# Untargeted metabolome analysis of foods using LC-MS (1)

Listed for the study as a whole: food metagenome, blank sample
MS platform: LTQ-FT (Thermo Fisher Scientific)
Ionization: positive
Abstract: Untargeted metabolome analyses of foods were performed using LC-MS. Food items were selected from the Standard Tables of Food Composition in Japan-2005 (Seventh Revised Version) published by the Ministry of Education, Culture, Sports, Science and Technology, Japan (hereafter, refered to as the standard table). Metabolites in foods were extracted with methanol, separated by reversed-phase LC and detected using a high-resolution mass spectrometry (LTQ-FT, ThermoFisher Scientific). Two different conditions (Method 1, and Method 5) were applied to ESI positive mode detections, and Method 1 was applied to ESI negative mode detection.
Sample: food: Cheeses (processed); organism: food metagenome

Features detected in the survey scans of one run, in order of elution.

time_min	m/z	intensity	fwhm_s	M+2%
38.87	793.388	9.1e5	21	-
38.87	661.332	3.5e5	37	-
38.87	937.539	2.7e5	21	-
38.87	591.324	8.1e4	16	-
38.94	332.218	9.6e5	19	-
38.94	613.356	5.5e5	16	-
38.94	538.740	2.3e5	22	-
38.94	991.992	1.7e5	35	-
39.01	491.287	1.1e6	18	-
39.01	433.742	7.5e5	15	-
39.01	412.221	7.3e5	18	-
39.01	821.395	6.7e5	22	-
39.01	818.392	5.2e5	16	-
39.01	427.753	2.2e5	17	-
39.07	476.743	1.2e6	21	-
39.07	952.480	7.5e5	17	-
39.07	1076.478	4.8e5	18	-
39.07	823.440	3.9e5	17	-
39.07	843.092	2.5e5	63	-
39.07	1120.609	2.1e5	34	-
39.07	632.056	1.9e5	22	-
39.07	126.466	1.8e5	17	-
39.07	560.315	1.7e5	42	-
39.07	612.642	1.7e5	47	-
39.07	632.615	1.5e5	21	-
39.07	633.157	1.5e5	17	-
39.07	602.485	1.2e5	13	-
39.07	631.327	9.7e4	13	-
39.12	1249.131	7.9e5	13	-
39.12	1234.127	7.4e5	17	-
39.12	947.967	6.1e5	13	-
39.12	717.345	3.9e5	17	-
39.12	413.678	3.0e5	17	-
39.12	1062.542	2.8e5	18	-
39.12	955.499	2.1e5	18	-
39.12	633.201	2.1e5	26	-
39.12	1264.127	2.1e5	13	-
39.12	632.096	2.1e5	22	-
39.12	632.538	2.0e5	22	-
39.12	677.014	1.9e5	37	-
